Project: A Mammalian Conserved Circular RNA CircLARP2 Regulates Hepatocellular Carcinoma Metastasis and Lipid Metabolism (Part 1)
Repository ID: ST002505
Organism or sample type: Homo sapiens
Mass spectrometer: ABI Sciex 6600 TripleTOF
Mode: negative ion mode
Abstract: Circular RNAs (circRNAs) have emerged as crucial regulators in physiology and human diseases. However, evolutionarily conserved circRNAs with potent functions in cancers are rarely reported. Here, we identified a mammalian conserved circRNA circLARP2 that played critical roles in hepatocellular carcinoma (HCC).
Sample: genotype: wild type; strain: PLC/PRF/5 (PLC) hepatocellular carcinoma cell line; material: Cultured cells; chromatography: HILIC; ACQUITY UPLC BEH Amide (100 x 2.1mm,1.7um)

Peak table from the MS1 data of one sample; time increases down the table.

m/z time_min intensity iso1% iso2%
475.982 8.17 1.1e3 - -
406.994 8.17 1.1e3 - -
378.011 8.19 2.8e3 - -
157.123 8.19 2.4e3 - -
484.097 8.19 1.9e3 - -
609.221 8.19 1.6e3 - -
659.063 8.19 1.2e3 - -
396.600 8.19 1.2e3 - -
306.074 8.20 4.3e3 - -
481.976 8.20 2.5e3 - -
561.075 8.20 1.2e3 40 -
625.156 8.20 1.1e3 - -
535.584 8.21 3.4e3 54 -
304.062 8.21 3.3e3 - -
338.049 8.21 2.1e3 - -
483.104 8.21 1.9e3 - -
533.171 8.21 1.8e3 28 -
1071.173 8.21 1.3e3 - -
146.101 8.21 1.1e3 - -
346.056 8.22 3.5e3 - -
272.090 8.22 2.4e3 - -
932.350 8.22 2.4e3 - -
626.622 8.22 1.7e3 - -
368.058 8.23 4.7e3 - -
281.042 8.23 1.6e3 - -
190.426 8.23 1.4e3 - -
129.019 8.24 5.2e3 8 -
147.030 8.24 2.7e3 - -
85.029 8.24 2.4e3 - -
427.024 8.24 1.3e3 - -
155.000 8.24 1.3e3 - -
67.019 8.24 1.2e3 - -
744.148 8.25 2.4e3 - -
293.999 8.25 1.1e3 - -
740.194 8.26 8.2e3 32 -
463.099 8.26 3.6e3 - -
425.138 8.26 1.5e3 - -
369.589 8.28 4.5e3 29 -
244.058 8.28 3.5e3 - -
608.206 8.28 3.2e3 - -
435.118 8.28 1.8e3 - -
130.998 8.28 1.8e3 - -
548.188 8.28 1.1e3 - -
337.039 8.28 1.0e3 - -
380.014 8.29 7.0e3 14 -
328.165 8.29 2.6e3 14 -
976.335 8.29 1.9e3 39 -
927.213 8.29 1.7e3 32 -
1110.282 8.29 1.4e3 35 -
842.130 8.29 1.1e3 29 -
628.154 8.30 2.4e3 30 -
304.063 8.30 2.1e3 - -
112.012 8.30 2.0e3 - -
646.169 8.31 4.4e3 19 -
122.985 8.31 3.5e3 - -
608.214 8.31 3.4e3 33 8
829.234 8.31 3.0e3 - -
791.280 8.31 2.2e3 26 -
221.059 8.32 7.1e3 11 9
87.009 8.32 2.2e3 - -
239.017 8.32 1.9e3 - -
1012.299 8.32 1.9e3 - -
173.105 8.32 1.8e3 - -
1195.370 8.32 1.5e3 - -
115.003 8.32 1.3e3 - -
496.093 8.32 1.0e3 - -
869.287 8.33 1.8e3 - -
445.088 8.33 1.0e3 - -
929.301 8.34 2.7e3 44 -
1128.326 8.34 2.6e3 - -
911.289 8.34 1.2e3 - -
338.988 8.35 3.0e3 - -
869.277 8.35 1.3e3 - -
239.015 8.39 1.9e3 13 27
561.082 8.39 1.1e3 - -
293.995 8.40 1.3e3 - -
427.078 8.40 4.8e3 - -
607.074 8.40 2.6e3 - -
259.024 8.40 1.3e3 10 -
306.076 8.40 1.1e3 - -
204.034 8.41 1.5e3 - -
1091.352 8.44 1.5e3 48 22
545.174 8.45 2.0e3 46 -
1031.328 8.45 1.2e3 42 21
243.086 8.49 1.3e3 - -
300.049 8.50 3.1e3 - -
387.116 8.52 4.2e3 - -
368.057 8.52 2.6e3 - -
596.192 8.52 2.1e3 19 -
613.146 8.52 1.6e3 - -
426.022 8.53 4.9e3 - -
626.200 8.53 2.6e3 56 -
304.059 8.53 1.6e3 - -
1193.402 8.53 1.2e3 - -
596.685 8.53 1.1e3 36 -
402.009 8.53 1.0e3 - -
296.983 8.55 1.3e3 - -
707.231 8.59 4.1e3 53 -
677.215 8.59 1.9e3 64 -
698.225 8.59 1.4e3 - -
484.099 8.60 1.2e3 - -
540.054 8.60 1.2e3 24 -
554.122 8.61 1.9e3 - -
294.992 8.62 6.7e3 19 -
788.258 8.64 1.6e3 - -
217.003 8.66 2.0e3 - -
368.059 8.66 2.0e3 - -
483.105 8.69 1.6e3 - -
296.984 8.76 1.7e3 - -
236.902 8.77 2.5e3 - -
515.294 8.77 1.7e3 - -
239.017 8.77 1.6e3 - -
254.913 8.77 1.2e3 - -
174.947 8.77 2.6e3 - -
234.911 8.79 1.9e3 - -
247.040 8.81 1.1e3 - -
368.055 8.82 1.5e3 - -
280.036 8.84 1.5e3 - -
234.914 8.85 2.0e3 13 -
385.007 8.85 1.2e3 - -
294.993 8.86 9.4e3 - -
293.997 8.86 2.5e3 - -
387.114 8.86 1.9e3 - -
346.055 8.86 2.3e3 15 -
61.018 8.89 2.4e3 - -
372.972 8.89 1.9e3 - -
217.003 8.90 2.1e3 - -
248.023 8.90 1.2e3 - -
234.913 8.91 2.1e3 - -
300.049 8.93 2.0e3 - -
426.080 8.96 2.7e3 - -
182.057 8.96 1.6e3 - -
385.003 8.96 1.0e3 - -
683.267 8.97 1.8e3 - -
368.060 8.98 1.4e3 - -
372.971 8.99 1.7e3 - -
204.033 8.99 2.0e3 - -
296.038 8.99 2.5e3 - -
239.016 8.99 1.7e3 - -
147.029 9.01 1.3e3 - -
606.075 9.03 4.9e3 24 -
217.002 9.03 1.8e3 - -
426.023 9.03 1.4e3 - -
248.024 9.03 1.0e3 - -
683.269 9.04 1.8e3 - -
346.056 9.07 1.5e3 - -
171.139 9.07 1.1e3 - -
323.029 9.07 1.1e3 - -
611.150 9.08 1.8e3 - -
131.083 9.08 1.0e3 - -
372.968 9.08 1.5e3 - -
385.007 9.08 1.2e3 - -
112.013 9.10 1.2e3 15 -
427.079 9.11 1.5e3 - -
295.996 9.11 1.0e3 - -
302.049 9.12 1.1e3 - -
131.082 9.12 1.1e3 - -
182.060 9.13 1.2e3 - -
248.022 9.14 1.0e3 - -
147.031 9.14 1.0e3 - -
482.105 9.15 3.8e3 - -
87.009 9.15 1.1e3 - -
193.023 9.15 1.7e3 - -
368.062 9.15 1.1e3 - -
372.970 9.16 1.4e3 23 20
157.123 9.17 1.8e3 - -
201.025 9.17 1.0e3 - -
193.025 9.18 1.6e3 - -
204.035 9.19 1.6e3 - -
482.101 9.20 3.6e3 - -
145.098 9.20 2.7e3 - -
300.046 9.21 1.4e3 - -
174.948 9.21 1.5e3 - -
193.025 9.21 1.9e3 - -
368.059 9.21 1.0e3 - -
426.086 9.22 1.6e3 - -
300.049 9.23 1.4e3 - -
172.958 9.23 1.1e3 - -
295.998 9.23 1.1e3 - -
350.101 9.24 2.3e3 - -
293.995 9.24 2.0e3 - -
204.032 9.24 1.6e3 - -
157.125 9.24 1.5e3 - -
426.080 9.24 1.8e3 - -
387.120 9.25 1.4e3 - -
192.023 9.26 7.2e3 - -
300.045 9.26 1.4e3 - -
173.104 9.26 1.1e3 - -
194.905 9.26 1.1e3 - -
346.053 9.26 1.3e3 - -
427.075 9.26 1.2e3 - -
242.080 9.27 1.5e3 - -
147.030 9.28 1.3e3 - -
154.950 9.28 1.4e3 - -
221.059 9.28 3.0e3 - -
296.036 9.32 2.2e3 13 -
172.959 9.33 1.5e3 - -
239.016 9.34 1.6e3 - -
346.056 9.34 1.2e3 - -
138.019 9.34 1.1e3 - -
293.997 9.35 2.0e3 - -
174.947 9.35 1.9e3 - -
204.032 9.35 1.7e3 - -
236.988 9.35 1.1e3 - -
387.116 9.35 1.1e3 - -
248.974 9.36 1.1e3 15 -
221.061 9.37 2.5e3 - -
194.905 9.37 1.2e3 - -
683.267 9.39 1.5e3 - -
217.003 9.40 1.9e3 - -
112.040 9.40 1.7e3 - -
426.087 9.40 1.3e3 - -
239.020 9.40 1.3e3 - -
294.993 9.40 7.0e3 13 -
141.017 9.40 2.8e3 9 -
402.995 9.40 2.0e3 - -
166.983 9.40 1.2e3 - -
217.004 9.41 1.9e3 - -
346.053 9.41 1.3e3 - -
201.025 9.42 1.1e3 - -
346.059 9.44 1.0e3 - -
166.984 9.44 1.0e3 - -
221.060 9.47 2.6e3 - -
346.056 9.49 1.1e3 - -
155.046 9.49 1.1e3 - -
239.018 9.49 1.2e3 - -
372.968 9.49 1.2e3 - -
426.084 9.50 1.3e3 - -
182.058 9.50 1.1e3 - -
242.080 9.50 1.1e3 - -
294.993 9.51 6.1e3 - -
606.074 9.51 1.6e3 - -
242.077 9.52 1.1e3 - -
168.042 9.53 2.6e3 - -
372.969 9.53 1.3e3 24 -
173.107 9.53 1.2e3 - -
482.096 9.54 2.5e3 22 -
402.993 9.55 1.6e3 - -
190.018 9.55 1.1e3 - -
193.024 9.56 1.6e3 - -
147.029 9.56 1.2e3 - -
372.974 9.57 1.2e3 - -
239.015 9.58 1.4e3 - -
204.033 9.58 1.2e3 - -
372.969 9.58 1.0e3 - -
154.062 9.63 9.1e3 - -
136.937 9.63 1.8e3 - -
166.983 9.65 1.3e3 - -
94.981 9.67 2.8e3 - -
154.948 9.68 4.2e3 - -
172.958 9.69 2.9e3 - -
265.147 9.71 1.3e3 - -
194.905 9.77 3.1e3 - -
258.919 9.78 1.2e3 - -
556.002 9.85 3.1e3 - -
283.262 9.89 1.9e3 26 -
680.038 9.89 1.0e3 - -
255.233 9.91 2.0e3 - -
188.939 9.96 1.4e3 - -
258.922 9.97 1.5e3 - -
138.019 10.01 1.3e3 - -
233.155 10.04 1.4e3 - -
171.139 10.09 2.6e3 - -
283.262 10.10 1.8e3 - -
121.030 10.10 1.2e3 - -
194.906 10.12 2.1e3 - -
283.264 10.18 2.0e3 - -
248.972 10.22 3.7e3 - -
258.920 10.22 2.2e3 - -
194.908 10.28 1.2e3 - -
183.139 10.29 1.4e3 - -
194.906 10.29 1.2e3 - -
114.936 10.31 1.2e3 - -
134.895 10.33 1.1e3 - -
219.175 10.34 1.3e3 - -
223.025 10.37 1.0e3 - -
255.230 10.37 2.9e3 - -
283.263 10.39 2.6e3 - -
119.947 10.39 1.3e3 - -
255.234 10.41 3.5e3 - -
248.973 10.42 3.1e3 - -
227.201 10.42 1.0e3 - -
233.155 10.42 2.8e3 22 -
94.981 10.43 7.2e3 - -
75.962 10.43 1.7e3 - -
172.957 10.44 1.8e3 16 -
136.937 10.44 1.4e3 - -
154.947 10.45 3.2e3 - -
248.972 10.45 3.5e3 - -
114.935 10.46 1.5e3 - -
172.960 10.47 1.7e3 - -
220.145 10.47 1.1e3 - -
141.017 10.47 1.0e3 - -
135.971 10.48 2.9e3 - -
129.091 10.49 1.1e3 - -
265.148 10.51 1.8e3 - -
183.005 10.52 1.0e3 - -
183.139 10.53 2.0e3 - -
129.093 10.53 1.1e3 - -
136.937 10.54 1.7e3 - -
265.150 10.55 1.8e3 - -
141.017 10.57 1.1e3 - -
134.894 10.59 1.5e3 - -
233.154 10.60 2.8e3 - -
283.266 10.60 2.3e3 - -
250.144 10.60 1.6e3 - -
129.092 10.61 1.0e3 - -
265.150 10.62 1.9e3 - -
119.946 10.62 1.1e3 - -
154.947 10.63 3.3e3 - -
119.017 10.64 1.5e3 - -
149.024 10.64 1.0e3 - -
233.156 10.64 2.9e3 - -
183.003 10.64 1.0e3 - -
220.144 10.65 1.2e3 - -
135.970 10.65 3.2e3 - -
219.174 10.66 1.5e3 - -
77.970 10.67 1.5e3 - -
185.154 10.68 2.6e3 - -
172.958 10.69 2.0e3 - -
138.021 10.71 2.3e3 - -
152.035 10.71 1.4e3 - -
255.233 10.71 3.3e3 - -
75.962 10.71 1.4e3 - -
196.011 10.71 1.2e3 - -
158.127 10.72 1.7e3 - -
183.139 10.73 2.3e3 - -
136.939 10.74 1.2e3 - -
250.144 10.75 1.9e3 20 -
219.176 10.76 1.7e3 - -
223.028 10.76 1.1e3 - -
141.924 10.77 1.2e3 - -
141.017 10.78 1.3e3 - -
196.009 10.78 1.1e3 - -
119.947 10.78 1.1e3 - -
255.232 10.79 3.7e3 20 -
283.263 10.81 2.8e3 24 -
136.936 10.81 1.4e3 - -
227.202 10.81 1.1e3 - -
141.922 10.82 1.3e3 - -
117.929 10.83 1.4e3 - -
196.013 10.83 1.4e3 - -
129.092 10.84 1.3e3 - -
213.186 10.84 1.2e3 - -
233.155 10.84 3.4e3 - -
129.095 10.85 1.3e3 - -
233.153 10.86 3.3e3 - -
220.147 10.87 1.5e3 - -
166.054 10.87 1.1e3 - -
219.173 10.88 1.5e3 - -
196.011 10.88 1.3e3 - -
158.126 10.89 1.8e3 - -
136.937 10.89 1.4e3 - -
114.936 10.90 2.1e3 - -
141.923 10.90 1.1e3 - -
183.005 10.91 1.3e3 - -
231.944 10.93 1.6e3 - -
232.923 10.93 1.1e3 - -
152.035 10.93 1.7e3 - -
233.154 10.93 3.5e3 - -
158.128 10.94 1.5e3 - -
183.004 10.96 1.4e3 - -
166.014 10.96 1.0e3 - -
265.146 10.98 2.4e3 - -
283.261 10.99 3.1e3 - -
227.199 10.99 1.1e3 - -
172.144 10.99 1.2e3 - -
256.236 10.99 1.0e3 - -
220.147 11.01 1.8e3 - -
219.174 11.04 1.9e3 - -
158.126 11.04 1.6e3 - -
138.020 11.04 2.8e3 - -
196.011 11.05 1.3e3 - -
180.033 11.06 4.3e3 8 10
172.959 11.06 1.4e3 - -
223.028 11.06 1.5e3 - -
119.017 11.06 1.0e3 - -
183.139 11.07 2.5e3 - -
152.035 11.07 1.6e3 - -
158.124 11.07 1.5e3 - -
219.178 11.09 1.2e3 - -
233.158 11.09 3.3e3 - -
183.007 11.09 1.1e3 - -
135.044 11.10 1.3e3 - -
185.154 11.10 3.7e3 - -
250.145 11.11 1.9e3 - -
283.267 11.11 2.9e3 - -
265.148 11.12 2.2e3 - -
134.895 11.12 1.2e3 - -
256.234 11.13 1.4e3 - -
248.974 11.14 3.1e3 - -
283.261 11.14 2.3e3 - -
152.034 11.14 1.7e3 - -
135.971 11.15 3.7e3 - -
166.015 11.15 1.0e3 - -
180.033 11.15 4.3e3 - -
213.185 11.15 1.2e3 - -
196.008 11.15 1.2e3 - -
172.146 11.16 1.1e3 - -
172.142 11.16 1.2e3 - -
